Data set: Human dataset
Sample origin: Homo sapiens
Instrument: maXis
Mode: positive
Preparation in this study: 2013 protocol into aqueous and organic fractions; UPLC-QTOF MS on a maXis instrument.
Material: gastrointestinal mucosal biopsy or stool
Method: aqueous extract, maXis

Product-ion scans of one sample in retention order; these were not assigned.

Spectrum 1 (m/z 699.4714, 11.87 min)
strong (>30%): 699.475
medium (5-30%): 184.073 439.341 659.288 603.540 166.086 437.143 506.475 355.150 117.087 386.051 289.928 339.348 480.996 232.032 247.084 289.125 317.250 374.239 388.828 500.246 578.273 654.864 318.176 175.134 236.923 374.728 417.902

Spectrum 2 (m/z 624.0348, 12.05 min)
strong (>30%): 622.029
medium (5-30%): 540.005 477.989
weak (<5%): 558.017 455.986 475.994 393.969 415.972 351.959 624.034 541.007

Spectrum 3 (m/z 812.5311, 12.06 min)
strong (>30%): 184.074 207.999
medium (5-30%): 627.536 185.074 629.552 349.085 631.554 586.418 186.069 254.141 605.531 125.124 163.147 219.141 461.063 629.227 630.577 448.682 734.473 120.967 606.560 318.236 430.304 665.500 752.504 283.026 448.762 775.471

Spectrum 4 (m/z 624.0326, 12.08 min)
strong (>30%): 622.029
medium (5-30%): 540.005 477.988
weak (<5%): 558.016 455.989 415.974 475.994 393.971 331.953 624.030

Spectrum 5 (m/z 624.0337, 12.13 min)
strong (>30%): 622.029
medium (5-30%): 540.004 558.013
weak (<5%): 477.988 455.988 393.972 475.996 331.953

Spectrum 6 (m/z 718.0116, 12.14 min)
strong (>30%): 184.073
medium (5-30%): 175.133 371.234 155.099 447.290 575.490 157.098 316.987 563.389 680.450 311.094 264.133 462.830 317.179 547.084 104.107 475.364 390.252 341.238 429.288 716.465 548.561 621.405 623.533 669.078 275.100 329.240 389.253

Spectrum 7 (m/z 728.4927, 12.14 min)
strong (>30%): 728.493 184.070
medium (5-30%): 427.094 235.929 719.571 105.064 540.073 620.159 254.957 262.954 339.288 603.852 305.287 501.997 331.203 585.459 389.248 491.833 575.085 390.847 444.744 670.504 477.036 140.905 188.892 204.088 406.945 528.746

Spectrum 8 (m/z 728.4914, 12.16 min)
strong (>30%): 728.491 184.071
medium (5-30%): 131.050 425.270 267.114 363.859 497.086 203.177 255.097 464.655 195.990 159.122 273.166 584.573 407.162 593.883 126.967 375.217 120.928 464.394 357.242 547.094 643.040 138.054 371.157 469.085 542.493 668.105

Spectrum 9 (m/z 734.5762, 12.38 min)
strong (>30%): 184.073
medium (5-30%): 555.517 117.092 572.517 285.119 108.080 186.087 236.978 196.116 185.074 554.514 441.677 423.064 256.090 349.230 355.048 732.562 511.314 330.244 324.020 494.060 536.499 529.643 115.069 125.004 264.253 340.289 591.218

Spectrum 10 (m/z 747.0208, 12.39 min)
strong (>30%): 184.072 603.528
medium (5-30%): 157.098 605.547 679.471 175.136 447.293 185.076 129.066 604.538 685.480 117.094 297.987 322.182 115.961 137.129 466.128 478.672 109.100 169.968 268.221 340.221 204.154 475.229 494.396 737.479 308.306 375.942

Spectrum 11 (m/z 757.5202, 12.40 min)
strong (>30%): 184.073 757.523
medium (5-30%): 125.000 185.076 204.094
weak (<5%): 245.731 251.000 146.983 245.192 367.295 227.186 313.274 606.050 508.411 347.706 444.744 507.012 684.423 689.258 181.105 186.089 398.168 441.042 447.089 462.709 515.770 341.301 352.831

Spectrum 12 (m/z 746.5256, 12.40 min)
strong (>30%): 184.072
medium (5-30%): 339.289 157.123 447.292 621.424 605.539 606.544 505.326 679.449 604.531 739.524 603.529 119.048 163.154 337.279 560.525 622.400 175.134 233.175 563.374 603.402 336.191 626.433 176.139 448.285 282.811 391.268 126.079

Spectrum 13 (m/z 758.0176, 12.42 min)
strong (>30%): 184.073 758.017
medium (5-30%): 185.076 125.000 621.409
weak (<5%): 665.242 300.307 313.270 95.082 266.906 376.143 204.088 416.881 754.487 73.027 127.156 539.666 367.249 503.518 284.759 505.339 171.062 462.709 155.098 157.113 163.113 215.181 491.263

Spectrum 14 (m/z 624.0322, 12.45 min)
strong (>30%): 622.029
medium (5-30%): 540.005 477.987
weak (<5%): 558.014 475.991 624.029 455.986 393.971 331.951 413.975

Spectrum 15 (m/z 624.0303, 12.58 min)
strong (>30%): 622.028
medium (5-30%): 540.005 558.015 477.990
weak (<5%): 393.969 475.996 455.987 413.977 541.006 624.033 415.973 331.953

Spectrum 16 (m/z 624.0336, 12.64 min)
strong (>30%): 622.029
medium (5-30%): 540.005
weak (<5%): 477.989 558.013 393.972 475.990 624.033 415.972

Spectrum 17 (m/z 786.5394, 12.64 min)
strong (>30%): 184.073
medium (5-30%): 605.548 786.538 185.075 604.536
weak (<5%): 603.530 265.254 125.001 53.994 784.541 721.440 350.790 601.507 127.147 421.314 140.013 186.123 599.877 104.107 149.131 572.177 520.377 529.996

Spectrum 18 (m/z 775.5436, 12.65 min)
strong (>30%): 184.072
medium (5-30%): 447.292 341.294 176.137 621.407 277.211 563.370 619.393 635.517 601.511 429.276 324.117 775.554 313.189 109.102 602.514 157.098 517.367 233.173 535.440 679.448 184.112 603.393 731.078 773.537 117.089 505.340 360.359

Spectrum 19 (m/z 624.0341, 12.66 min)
strong (>30%): 622.028
medium (5-30%): 540.004 477.989 558.016
weak (<5%): 393.969 475.994 624.036 413.972 331.951 415.972 455.985 541.004

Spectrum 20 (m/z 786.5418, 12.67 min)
strong (>30%): 184.073
medium (5-30%): 786.535 605.544 603.526
weak (<5%): 604.531 265.257 352.279 341.297 185.075 784.591 155.012 183.852

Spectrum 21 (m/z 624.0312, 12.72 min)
strong (>30%): 622.028
medium (5-30%): 540.005 558.018 477.988
weak (<5%): 393.969 455.987 475.996 541.004 413.975 624.032 269.937

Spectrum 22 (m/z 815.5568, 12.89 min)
strong (>30%): 184.073 815.557
medium (5-30%): 629.544 207.997 185.074 633.582 631.549 630.550 124.999 627.532
weak (<5%): 812.647 186.079 632.561 629.604 621.414 807.648 175.147 389.267 294.281 104.079 800.568 107.085 187.146 313.193 508.294 784.562 812.541 112.119

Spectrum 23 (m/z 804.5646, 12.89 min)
strong (>30%): 184.073
medium (5-30%): 679.467 447.287 389.250 563.381 146.978 277.211 677.460 187.124 680.458 621.416 158.102 233.184 312.042 446.290 331.192 448.309 617.533 127.153 157.118 387.259 151.070 283.987 387.134 125.142 215.146 98.982 291.225

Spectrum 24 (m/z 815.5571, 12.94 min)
strong (>30%): 184.073 815.551
medium (5-30%): 207.999 629.545 630.556 627.534 633.576 633.594 146.979 632.564 813.696 341.303 605.557
weak (<5%): 125.001 813.530 697.486 812.615 628.520 247.250 631.566 186.126 812.598 606.543 140.985 352.282 768.487 161.129 425.003

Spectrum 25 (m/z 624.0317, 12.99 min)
strong (>30%): 622.029
medium (5-30%): 540.005
weak (<5%): 477.987 558.016 624.029 475.994 393.971 455.985 541.010

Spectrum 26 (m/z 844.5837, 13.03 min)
strong (>30%): 844.573 184.070 661.611 659.601
medium (5-30%): 656.570 657.582 660.613 655.571 662.628 59.999 810.406 335.167 275.030 255.180 109.097 707.434 203.171 342.295 432.072 447.304 478.128 215.149 391.335 259.089 268.270 503.853 117.068 291.227

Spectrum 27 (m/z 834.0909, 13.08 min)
strong (>30%): 184.075
medium (5-30%): 649.514 621.428 157.120 389.246 575.497 747.486 185.074 175.131 563.377 651.527 337.104 331.206 264.272 302.200 414.779 119.087 159.082 751.359 97.098 141.089 646.613 746.472 152.099 186.116 166.122 578.516 117.093

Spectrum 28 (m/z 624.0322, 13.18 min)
strong (>30%): 622.028
medium (5-30%): 540.005
weak (<5%): 477.989 558.015 393.971 624.033 475.993 455.985 413.977

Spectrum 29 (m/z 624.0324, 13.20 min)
strong (>30%): 622.029
medium (5-30%): 540.005 477.988
weak (<5%): 558.015 475.992 624.033 393.969 413.978 415.972 541.009 455.986

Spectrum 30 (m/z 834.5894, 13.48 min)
strong (>30%): 184.075
medium (5-30%): 651.532 207.039 207.997 419.286 105.072 102.095 573.474 355.202 478.319 398.323 447.897 618.999 125.001 185.078 498.991 694.618 506.352 149.127 362.842 832.640 358.970 568.759 747.488 341.121 161.139 246.955 284.833

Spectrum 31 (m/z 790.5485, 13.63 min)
strong (>30%): 184.073 605.551 606.554
medium (5-30%): 651.534 603.534 747.478 341.302 787.606 607.570 354.290 788.610 163.144 166.065 352.283 185.075 652.538 519.433
weak (<5%): 786.622 649.505 604.530 106.053 177.157 786.576 107.083 238.187 435.384 137.135 146.987

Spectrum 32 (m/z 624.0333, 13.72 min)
strong (>30%): 622.028
medium (5-30%): 540.005 477.988 558.017
weak (<5%): 475.992 393.969 413.972 624.032 455.985 331.953

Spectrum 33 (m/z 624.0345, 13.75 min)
strong (>30%): 622.029
medium (5-30%): 540.004 477.988
weak (<5%): 558.016 393.969 475.992 624.031 455.989

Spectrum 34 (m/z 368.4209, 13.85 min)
strong (>30%): 368.425
medium (5-30%): 324.326 159.142 325.157 184.020 185.074 221.101 288.898 264.266 203.901 212.959 218.884 149.127 205.161 281.050 284.299 256.160 95.084 162.903 164.869 227.149 325.333 268.267
weak (<5%): 252.083 186.004

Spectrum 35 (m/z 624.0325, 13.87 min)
strong (>30%): 622.028
medium (5-30%): 540.006
weak (<5%): 477.988 558.013 455.985 475.994 624.032 413.974 393.971 415.974

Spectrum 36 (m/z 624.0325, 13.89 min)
strong (>30%): 622.028
medium (5-30%): 540.004
weak (<5%): 477.989 558.016 393.970 475.992 624.033

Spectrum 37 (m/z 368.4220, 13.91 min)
strong (>30%): 368.425
medium (5-30%): 324.330 325.308 354.179 147.109 135.083 161.129 356.204 145.110 284.286 309.198 351.211 221.759 231.196 165.980 284.095 162.913 184.067 220.897 264.916

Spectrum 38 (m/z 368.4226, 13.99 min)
strong (>30%): 368.423
medium (5-30%): 324.323 184.890 324.938 64.006 190.908 217.086 179.171 109.067 268.117 322.660 238.128 204.131 164.091 352.398 295.957 215.187 263.157 256.874 325.333 307.168 187.146 216.989 161.129 329.178
weak (<5%): 305.082 252.896 270.098

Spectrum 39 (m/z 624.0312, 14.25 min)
strong (>30%): 622.028
medium (5-30%): 540.004
weak (<5%): 558.017 477.989 455.987 624.032 475.996 393.971 415.971

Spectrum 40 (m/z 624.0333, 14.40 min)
strong (>30%): 622.029
medium (5-30%): 540.005 477.988 393.968 558.017
weak (<5%): 624.037 475.994 455.987 415.971 541.011

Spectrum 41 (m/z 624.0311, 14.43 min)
strong (>30%): 622.029
medium (5-30%): 540.005 477.987
weak (<5%): 558.016 475.994 393.971 541.008 455.985 624.039

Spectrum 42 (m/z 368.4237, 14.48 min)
strong (>30%): 368.425
medium (5-30%): 115.970 230.930 190.892 185.042 132.987 198.991 95.086 195.926 247.040 325.078 322.210 204.105 288.908 243.145 165.015 325.322 207.110 287.280 366.346 324.330
weak (<5%): 184.893 91.054 297.218 326.346 366.822 336.075 169.012

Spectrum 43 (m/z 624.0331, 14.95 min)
strong (>30%): 622.029
medium (5-30%): 540.004 475.993
weak (<5%): 393.972 331.949 558.016 477.988 351.957 455.990 413.975 624.029

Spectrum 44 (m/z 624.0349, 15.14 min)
strong (>30%): 622.028
medium (5-30%): 540.006 477.987 558.011 624.035
weak (<5%): 331.952 541.016 559.013 393.969 351.957 457.983 475.994 395.973 415.970 455.991 291.942

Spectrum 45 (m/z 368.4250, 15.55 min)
strong (>30%): 368.422
medium (5-30%): 134.999 132.989 133.987 184.885 168.891 324.323 129.995 325.332 231.057 287.784 133.095 191.021 244.078 313.130
weak (<5%): 281.912 162.056 184.983 252.125 366.232 364.961 67.053 168.023 119.090 233.022 366.846 255.132 300.111

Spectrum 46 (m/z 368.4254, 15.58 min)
strong (>30%): 368.425
medium (5-30%): 324.320 132.987 364.129 158.972
weak (<5%): 203.030 101.078 253.083 184.853 133.095 147.121 166.995 230.012 129.984 202.039 158.997 188.830 283.257 325.332 135.005 184.893 104.989 169.826 99.962 350.340 234.083 168.888 267.268

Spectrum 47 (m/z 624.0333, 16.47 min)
strong (>30%): 622.029
medium (5-30%): 540.005 477.988 558.017
weak (<5%): 475.993 455.989 393.971 624.035 415.970 541.008

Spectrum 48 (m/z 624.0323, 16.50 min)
strong (>30%): 622.029
medium (5-30%): 540.005
weak (<5%): 477.989 558.016 475.993 624.028 413.975 393.970 455.986

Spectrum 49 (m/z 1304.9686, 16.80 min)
strong (>30%): 701.958 703.959 711.951
medium (5-30%): 683.945 704.970 713.953 622.023 1304.951 702.959 684.943 848.604 690.955 1285.359 654.393 248.923 609.783 542.901 582.013 1113.426 854.231 552.065 702.049 706.865 685.944 726.992 1014.284 1112.954 958.781

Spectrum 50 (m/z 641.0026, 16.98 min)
strong (>30%): 602.017 463.046 477.287 284.980 410.766 369.827 248.982 286.922 358.208 508.786 526.449 262.066 201.998 302.826 326.287 405.720 529.495 602.112 530.993 622.022 277.209 441.128 502.691 511.520 549.776 319.194 406.779 578.060

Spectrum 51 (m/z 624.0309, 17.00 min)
strong (>30%): 622.028
medium (5-30%): 540.004
weak (<5%): 477.988 558.015 475.992 455.986 393.970

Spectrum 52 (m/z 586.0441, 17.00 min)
strong (>30%): 558.017
medium (5-30%): 586.043 476.001 455.993 290.930 580.090 467.025 584.167 268.944 289.940 367.740 559.012 388.940 332.961 476.787 338.185 459.140 329.943 130.022 351.020 413.117 404.878 423.935 349.969 389.191 404.762 150.044 330.051

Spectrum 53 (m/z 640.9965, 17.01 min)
strong (>30%): 602.011 548.298 438.886 638.001 470.381 232.896 187.025 447.113 489.952 402.994 504.692 405.263 523.863 476.974 545.952 133.145 501.339 263.954 286.824 392.981 409.791 435.985 519.999 583.686 502.097 545.115 622.061 518.002

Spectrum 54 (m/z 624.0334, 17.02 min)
strong (>30%): 622.030
medium (5-30%): 540.006 477.989
weak (<5%): 558.016 393.971 455.987 475.995 624.037
